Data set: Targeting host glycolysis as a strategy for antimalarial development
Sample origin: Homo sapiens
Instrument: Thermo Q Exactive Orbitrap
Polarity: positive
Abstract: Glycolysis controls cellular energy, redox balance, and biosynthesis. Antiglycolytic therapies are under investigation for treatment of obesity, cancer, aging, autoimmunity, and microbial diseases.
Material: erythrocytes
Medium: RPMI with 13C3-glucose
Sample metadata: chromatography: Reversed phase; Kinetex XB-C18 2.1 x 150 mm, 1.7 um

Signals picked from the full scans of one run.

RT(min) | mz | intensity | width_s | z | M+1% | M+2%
1.68 | 653.122 | 3.0e5 | 4 | - | - | -
1.68 | 142.032 | 2.9e5 | 4 | - | - | -
1.69 | 79.022 | 2.1e9 | 5 | - | - | -
1.69 | 290.135 | 3.0e6 | 4 | 1 | 13 | -
1.69 | 233.059 | 1.1e6 | 6 | - | - | -
1.69 | 188.071 | 5.1e5 | 18 | - | - | -
1.69 | 439.016 | 4.9e5 | 8 | 1 | 18 | -
1.69 | 291.065 | 4.8e5 | 4 | - | - | -
1.69 | 324.402 | 3.4e5 | 6 | - | - | -
1.69 | 245.059 | 3.1e5 | 4 | - | - | -
1.70 | 149.023 | 3.3e6 | 12 | - | - | -
1.70 | 330.073 | 1.2e6 | 9 | 1 | 8 | -
1.70 | 267.970 | 2.9e5 | 5 | - | - | -
1.71 | 79.022 | 2.0e9 | 2 | - | - | -
1.71 | 81.026 | 4.6e6 | 4 | - | - | -
1.74 | 81.018 | 7.0e7 | 4 | - | - | -
1.74 | 320.091 | 5.9e6 | 4 | 1 | 11 | 5
1.74 | 348.070 | 2.7e6 | 12 | - | - | -
1.74 | 116.006 | 8.1e5 | 25 | - | - | -
1.74 | 191.049 | 5.3e5 | 3 | - | - | -
1.74 | 358.047 | 3.4e5 | 3 | - | - | -
1.77 | 81.018 | 9.6e7 | 8 | - | - | -
1.77 | 80.021 | 1.7e7 | 6 | - | - | -
1.78 | 210.116 | 3.2e5 | 15 | - | - | -
1.78 | 122.060 | 2.9e5 | 11 | - | - | -
1.79 | 132.102 | 2.8e7 | 14 | - | - | -
1.79 | 114.092 | 2.4e6 | 48 | - | - | -
1.79 | 109.020 | 8.6e5 | 32 | - | - | -
1.79 | 87.101 | 6.1e5 | 14 | - | - | -
1.80 | 204.000 | 3.7e5 | 21 | - | - | -
1.80 | 219.973 | 2.7e5 | 23 | - | - | -
1.82 | 79.022 | 1.7e9 | 8 | - | - | -
1.82 | 112.062 | 5.6e5 | 38 | - | - | -
1.83 | 229.155 | 4.0e5 | 13 | - | - | -
1.84 | 88.507 | 1.2e6 | 38 | - | - | -
1.85 | 79.031 | 1.0e6 | 5 | - | - | -
1.85 | 100.015 | 6.9e5 | 13 | - | - | -
1.86 | 81.018 | 6.7e7 | 5 | - | - | -
1.86 | 132.102 | 1.5e7 | 5 | - | - | -
1.87 | 251.070 | 6.2e5 | 8 | - | - | -
1.89 | 113.108 | 2.1e6 | 5 | - | - | -
1.89 | 97.512 | 1.1e6 | 53 | - | - | -
1.90 | 74.061 | 1.2e7 | 21 | - | - | -
1.90 | 113.964 | 1.2e6 | 20 | - | - | -
1.90 | 159.969 | 3.5e5 | 10 | - | - | -
1.91 | 81.018 | 5.5e7 | 9 | - | - | -
1.93 | 98.513 | 3.7e5 | 7 | - | - | -
1.94 | 79.022 | 1.0e9 | 4 | - | - | -
1.94 | 100.015 | 5.1e5 | 9 | - | - | -
1.95 | 81.027 | 2.5e6 | 3 | - | - | -
1.95 | 113.108 | 2.3e6 | 13 | - | - | -
1.95 | 70.013 | 8.1e5 | 15 | - | - | -
1.96 | 113.964 | 1.3e6 | 4 | - | - | -
1.97 | 274.092 | 1.1e6 | 18 | 1 | 14 | -
1.99 | 98.513 | 4.1e5 | 4 | - | - | -
2.03 | 116.972 | 3.0e5 | 39 | - | - | -
2.04 | 154.990 | 3.7e5 | 41 | - | - | -
2.05 | 80.021 | 9.1e6 | 6 | - | - | -
2.05 | 114.092 | 2.3e6 | 6 | - | - | -
2.05 | 100.015 | 7.0e5 | 3 | - | - | -
2.05 | 120.528 | 3.2e5 | 6 | - | - | -
2.06 | 79.022 | 1.1e9 | 3 | - | - | -
2.06 | 149.023 | 4.6e6 | 25 | - | - | -
2.07 | 74.061 | 1.2e7 | 8 | - | - | -
2.07 | 130.050 | 2.6e6 | 11 | 1 | 5 | -
2.07 | 98.513 | 3.7e5 | 4 | - | - | -
2.07 | 88.024 | 3.0e5 | 34 | - | - | -
2.09 | 113.964 | 1.4e6 | 19 | - | - | -
2.10 | 148.977 | 5.3e5 | 51 | - | - | -
2.10 | 182.985 | 4.5e5 | 43 | - | - | -
2.10 | 118.508 | 4.4e5 | 3 | - | - | -
2.10 | 98.513 | 4.0e5 | 3 | - | - | -
2.10 | 79.010 | 3.2e5 | 3 | - | - | -
2.11 | 139.988 | 3.4e5 | 47 | - | - | -
2.12 | 115.964 | 3.5e5 | 48 | - | - | -
2.13 | 79.022 | 7.5e8 | 7 | - | - | -
2.16 | 149.023 | 4.7e6 | 4 | - | - | -
2.19 | 74.061 | 1.3e7 | 4 | - | - | -
2.19 | 81.026 | 2.2e6 | 8 | - | - | -
2.19 | 81.521 | 7.8e5 | 48 | - | - | -
2.19 | 97.992 | 3.4e5 | 53 | - | - | -
2.22 | 79.022 | 9.0e8 | 4 | - | - | -
2.23 | 114.092 | 2.3e6 | 7 | - | - | -
2.23 | 158.961 | 1.7e6 | 52 | - | - | -
2.23 | 141.959 | 1.2e6 | 43 | - | - | -
2.23 | 70.014 | 1.1e6 | 33 | - | - | -
2.23 | 125.987 | 1.1e6 | 52 | - | - | -
2.23 | 128.951 | 9.5e5 | 53 | - | - | -
2.23 | 130.967 | 5.8e5 | 54 | - | - | -
2.23 | 159.969 | 5.4e5 | 36 | - | - | -
2.23 | 186.956 | 5.2e5 | 49 | - | - | -
2.23 | 84.960 | 5.1e5 | 21 | - | - | -
2.23 | 135.945 | 3.3e5 | 6 | - | - | -
2.23 | 161.970 | 2.7e5 | 17 | - | - | -
2.24 | 74.061 | 1.3e7 | 2 | - | - | -
2.25 | 79.022 | 6.7e8 | 3 | - | - | -
2.29 | 79.020 | 4.8e6 | 13 | - | - | -
2.30 | 81.018 | 2.2e7 | 3 | - | - | -
2.32 | 80.021 | 4.3e6 | 3 | - | - | -
2.32 | 114.092 | 2.2e6 | 3 | - | - | -
2.32 | 79.029 | 4.3e5 | 6 | - | - | -
2.33 | 184.986 | 4.2e5 | 52 | - | - | -
2.33 | 98.513 | 3.8e5 | 6 | - | - | -
2.35 | 79.022 | 5.1e8 | 7 | - | - | -
2.36 | 99.513 | 5.4e5 | 51 | - | - | -
2.38 | 149.023 | 5.2e6 | 6 | - | - | -
2.38 | 280.162 | 4.4e5 | 10 | - | - | -
2.39 | 79.029 | 4.5e5 | 4 | - | - | -
2.39 | 301.141 | 3.2e5 | 10 | - | - | -
2.40 | 113.964 | 1.3e6 | 19 | - | - | -
2.40 | 81.026 | 1.2e6 | 4 | - | - | -
2.40 | 98.513 | 4.1e5 | 4 | - | - | -
2.40 | 131.974 | 3.3e5 | 50 | - | - | -
2.41 | 74.061 | 1.4e7 | 7 | - | - | -
2.41 | 139.982 | 3.9e5 | 50 | - | - | -
2.42 | 146.961 | 2.7e5 | 49 | - | - | -
2.43 | 81.018 | 2.5e7 | 4 | - | - | -
2.43 | 80.021 | 4.3e6 | 8 | - | - | -
2.43 | 90.527 | 1.4e6 | 51 | - | - | -
2.43 | 308.081 | 3.8e5 | 12 | 2 | 33 | -
2.44 | 79.022 | 5.0e8 | 4 | - | - | -
2.45 | 98.513 | 4.0e5 | 10 | - | - | -
2.46 | 307.083 | 5.1e6 | 12 | 2 | 23 | -
2.46 | 143.997 | 4.9e5 | 43 | - | - | -
2.46 | 176.972 | 3.0e5 | 39 | - | - | -
2.48 | 79.022 | 4.3e8 | 3 | - | - | -
2.49 | 193.930 | 2.9e5 | 16 | - | - | -
2.51 | 102.034 | 6.7e5 | 20 | - | - | -
2.51 | 613.159 | 6.3e5 | 14 | 1 | 25 | -
2.51 | 167.013 | 3.6e5 | 46 | - | - | -
2.51 | 111.021 | 3.3e5 | 41 | - | - | -
2.54 | 81.018 | 1.9e7 | 6 | - | - | -
2.58 | 172.952 | 3.3e5 | 21 | - | - | -
2.59 | 177.958 | 2.9e5 | 21 | - | - | -
2.60 | 79.022 | 3.1e8 | 3 | - | - | -
2.62 | 195.968 | 3.4e5 | 20 | - | - | -
2.62 | 154.942 | 3.0e5 | 20 | - | - | -
2.63 | 81.018 | 1.7e7 | 6 | - | - | -
2.63 | 74.061 | 1.5e7 | 15 | - | - | -
2.63 | 100.076 | 1.1e7 | 54 | - | - | -
2.64 | 79.022 | 3.4e8 | 5 | - | - | -
2.66 | 81.018 | 1.4e7 | 5 | - | - | -
2.67 | 100.076 | 1.2e7 | 4 | - | - | -
2.68 | 149.023 | 4.0e6 | 17 | - | - | -
2.73 | 79.022 | 3.0e8 | 3 | - | - | -
2.75 | 79.022 | 3.0e8 | 8 | - | - | -
2.85 | 100.076 | 1.3e7 | 9 | - | - | -
2.85 | 81.018 | 1.1e7 | 3 | - | - | -
2.87 | 79.020 | 2.1e6 | 9 | - | - | -
2.95 | 74.061 | 1.3e7 | 3 | - | - | -
2.95 | 100.076 | 1.1e7 | 5 | - | - | -
